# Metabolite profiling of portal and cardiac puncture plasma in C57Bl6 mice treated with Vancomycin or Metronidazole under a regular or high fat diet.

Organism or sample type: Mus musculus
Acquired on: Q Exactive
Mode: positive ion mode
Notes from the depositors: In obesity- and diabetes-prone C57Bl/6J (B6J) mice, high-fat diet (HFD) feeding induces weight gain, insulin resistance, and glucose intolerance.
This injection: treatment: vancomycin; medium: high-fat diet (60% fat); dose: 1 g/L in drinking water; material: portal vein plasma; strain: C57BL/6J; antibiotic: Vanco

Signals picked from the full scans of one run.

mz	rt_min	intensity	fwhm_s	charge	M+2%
172.059	4.61	5.3e5	7	-	-
162.075	4.61	2.4e5	9	-	-
97.028	4.61	2.0e5	7	-	-
140.106	4.61	5.0e5	11	-	-
130.158	4.62	2.3e6	9	-	-
148.060	4.62	2.4e5	7	-	-
127.038	4.63	3.5e5	10	-	-
130.049	4.63	1.9e6	2	-	-
198.096	4.63	9.0e5	7	1	-
85.028	4.63	4.2e5	3	-	-
139.122	4.63	3.2e5	21	-	-
167.153	4.63	2.6e5	14	-	-
163.059	4.63	2.6e5	7	-	-
130.158	4.64	2.6e6	3	1	-
83.060	4.64	9.3e5	11	-	-
118.049	4.64	6.7e5	4	1	-
180.086	4.64	5.9e5	8	-	-
285.088	4.64	5.6e5	7	1	-
137.045	4.64	5.5e5	4	1	-
76.039	4.64	5.1e5	4	-	-
145.049	4.64	3.9e5	10	-	-
262.072	4.64	2.8e5	8	-	-
210.096	4.64	2.5e5	7	-	-
122.096	4.64	2.4e5	8	-	-
261.129	4.64	2.2e5	6	1	-
275.068	4.64	2.1e5	6	-	-
276.072	4.64	2.0e5	7	-	-
204.086	4.64	2.0e5	4	-	-
706.146	4.64	1.7e5	4	1	-
536.262	4.64	1.6e5	2	1	-
304.297	4.64	1.7e6	7	1	3
332.329	4.64	1.0e6	7	1	-
262.178	4.64	4.8e5	11	-	-
102.127	4.64	4.4e5	5	-	-
261.088	4.64	3.4e5	21	1	-
168.065	4.64	2.8e5	3	-	-
531.307	4.65	2.1e6	4	1	-
496.270	4.65	1.5e6	3	1	-
186.221	4.65	3.1e5	7	1	-
368.422	4.65	1.7e5	9	1	-
248.093	4.66	6.7e5	3	1	-
536.386	4.66	1.5e5	4	2	-
538.278	4.66	1.5e6	2	1	-
482.290	4.66	1.0e6	2	-	-
81.017	4.66	6.8e5	1	-	-
228.267	4.66	2.3e5	8	1	-
507.366	4.66	1.8e5	3	-	-
565.406	4.66	1.8e5	4	2	-
514.280	4.67	1.3e6	3	1	-
497.301	4.67	6.5e5	3	-	-
483.294	4.67	6.0e5	2	-	-
306.277	4.67	1.6e5	2	-	-
500.300	4.67	1.4e6	2	1	-
515.312	4.67	8.9e5	3	-	-
198.042	4.67	1.9e5	2	-	-
120.067	4.67	1.8e5	2	-	-
133.328	4.67	1.5e5	2	-	-
126.021	4.67	2.4e6	2	-	-
168.031	4.67	1.1e6	2	-	-
337.271	4.67	9.4e5	2	1	-
282.277	4.67	9.2e5	2	1	-
226.036	4.67	5.1e5	2	-	-
361.271	4.67	4.0e5	2	-	-
450.264	4.67	3.3e5	3	1	-
308.292	4.67	3.0e5	2	-	-
576.328	4.67	2.4e5	2	-	-
313.271	4.67	2.2e5	2	-	-
339.287	4.68	8.2e5	2	1	-
478.259	4.68	5.5e5	3	-	-
385.271	4.68	2.8e5	2	-	-
310.308	4.68	2.3e5	2	-	-
240.151	4.68	1.7e5	7	-	-
81.025	4.68	9.2e5	1	-	-
482.283	4.68	9.1e5	2	-	-
545.358	4.68	1.8e5	2	-	-
512.264	4.69	2.7e5	1	-	-
344.225	4.69	2.2e5	14	-	-
558.287	4.70	6.6e5	2	-	-
594.309	4.71	2.5e6	2	-	-
139.053	4.71	5.6e5	3	-	-
377.142	4.71	3.2e5	2	-	-
639.955	4.72	5.5e5	3	-	-
250.109	4.73	7.2e5	6	-	-
157.041	4.74	1.7e6	2	-	-
159.983	4.74	9.6e5	4	-	-
639.943	4.74	9.3e5	5	-	-
284.204	4.74	4.7e5	6	-	-
161.026	4.75	4.4e5	5	-	-
377.142	4.75	4.2e5	2	-	-
168.064	4.76	1.0e6	3	-	-
218.047	4.76	1.0e6	2	-	-
160.043	4.76	3.9e5	2	-	-
256.174	4.77	1.0e6	3	-	-
240.179	4.77	8.6e5	2	-	-
533.250	4.77	5.0e5	3	-	-
157.027	4.77	1.9e6	5	-	-
295.166	4.78	8.8e5	3	-	-
408.270	4.79	4.6e5	3	-	-
139.053	4.80	3.7e5	6	-	-
130.060	4.80	3.5e5	3	-	-
151.060	4.81	8.9e5	3	-	-
533.276	4.81	4.5e5	2	-	-
160.043	4.81	3.3e5	5	-	-
101.003	4.82	1.5e6	5	-	-
408.294	4.82	4.0e5	2	-	-
300.199	4.82	3.4e5	3	-	-
159.985	4.83	8.8e5	4	-	-
639.941	4.84	8.5e5	1	-	-
157.028	4.85	1.1e6	2	-	-
204.047	4.85	1.7e6	1	-	-
533.322	4.85	1.0e6	1	-	-
162.075	4.85	8.3e5	3	-	-
391.099	4.86	8.0e5	3	-	-
244.077	4.88	5.7e5	2	-	-
199.099	4.89	1.3e6	9	-	-
164.037	4.89	5.1e5	2	-	-
168.065	4.89	2.7e5	2	-	-
271.090	4.90	7.7e5	4	-	-
366.099	4.90	5.5e5	2	-	-
386.143	4.90	4.6e5	4	-	-
163.059	4.91	1.4e6	10	-	-
145.049	4.91	2.3e6	9	-	-
137.045	4.91	4.8e5	2	-	-
85.028	4.92	1.9e6	10	-	-
127.038	4.92	1.3e6	7	-	-
100.075	4.94	3.1e5	2	-	-
109.028	4.94	3.1e5	4	-	-
83.016	4.94	2.7e5	2	-	-
483.274	4.94	1.8e5	3	-	-
539.281	4.95	7.1e5	5	-	-
561.353	4.95	3.4e5	2	-	-
464.259	4.96	3.8e5	3	-	-
518.291	4.96	3.9e5	3	-	-
204.085	4.96	2.5e5	3	-	-
639.942	4.96	2.2e5	3	-	-
482.270	4.96	4.8e5	3	-	-
464.272	4.97	4.5e5	3	-	-
259.102	4.97	2.5e5	2	-	-
538.278	4.97	2.1e6	5	-	-
360.147	4.97	2.0e5	2	-	-
97.028	4.98	8.3e5	7	-	-
144.065	4.99	2.0e5	3	-	-
200.100	4.99	1.9e5	6	-	-
154.049	4.99	2.3e6	4	1	-
136.039	4.99	1.2e6	3	-	-
626.517	4.99	5.7e5	3	-	-
154.062	4.99	3.0e5	2	-	-
652.533	4.99	2.8e5	1	-	-
177.065	4.99	2.7e5	3	-	-
366.099	4.99	2.5e5	4	-	-
383.113	4.99	2.3e5	1	-	-
196.125	4.99	2.0e5	5	-	-
376.089	4.99	1.9e5	1	-	-
244.077	5.00	5.0e5	3	-	-
651.529	5.00	3.6e5	3	-	-
609.431	5.00	1.9e5	2	-	-
580.914	5.00	2.0e5	2	-	-
625.514	5.01	1.1e6	4	-	-
341.302	5.01	1.6e5	2	-	-
583.319	5.02	1.5e5	2	-	-
227.149	5.03	4.3e5	5	-	-
130.049	5.03	3.4e5	10	-	-
580.412	5.03	2.8e5	3	-	-
522.371	5.03	2.6e5	2	-	-
613.514	5.03	2.0e5	2	-	-
481.278	5.04	6.5e5	3	-	-
623.498	5.04	2.2e5	3	1	-
79.003	5.04	1.6e5	2	-	-
599.499	5.04	2.2e6	3	1	-
79.010	5.04	4.1e5	1	-	-
630.545	5.04	4.3e5	6	-	-
499.289	5.05	4.1e5	3	-	-
551.392	5.06	2.7e5	7	2	-
660.465	5.06	2.0e5	6	2	-
248.111	5.07	2.2e5	5	-	-
601.515	5.07	1.0e6	3	1	-
522.371	5.08	3.6e5	5	-	-
466.172	5.08	3.0e5	3	-	-
244.153	5.08	1.9e5	4	-	-
268.102	5.09	1.1e6	5	1	-
152.056	5.09	7.3e5	5	-	-
522.873	5.10	2.0e5	4	-	-
711.498	5.10	1.9e5	7	-	-
168.122	5.10	1.7e5	4	-	-
575.499	5.10	1.6e6	3	1	-
577.516	5.10	5.3e5	3	1	-
474.324	5.11	2.8e5	6	-	-
196.125	5.11	1.7e5	29	-	-
86.096	5.11	1.6e5	2	-	-
190.106	5.11	3.7e5	6	-	-
631.445	5.11	3.0e5	7	2	-
226.127	5.11	2.6e5	3	-	-
74.096	5.12	1.8e6	3	-	-
172.096	5.12	2.2e5	6	-	-
162.075	5.13	6.3e5	10	-	-
202.052	5.13	2.2e5	4	-	-
416.283	5.13	2.7e5	7	-	-
493.350	5.13	2.2e5	5	2	-
478.259	5.13	1.7e5	4	1	-
711.999	5.13	1.6e5	6	-	-
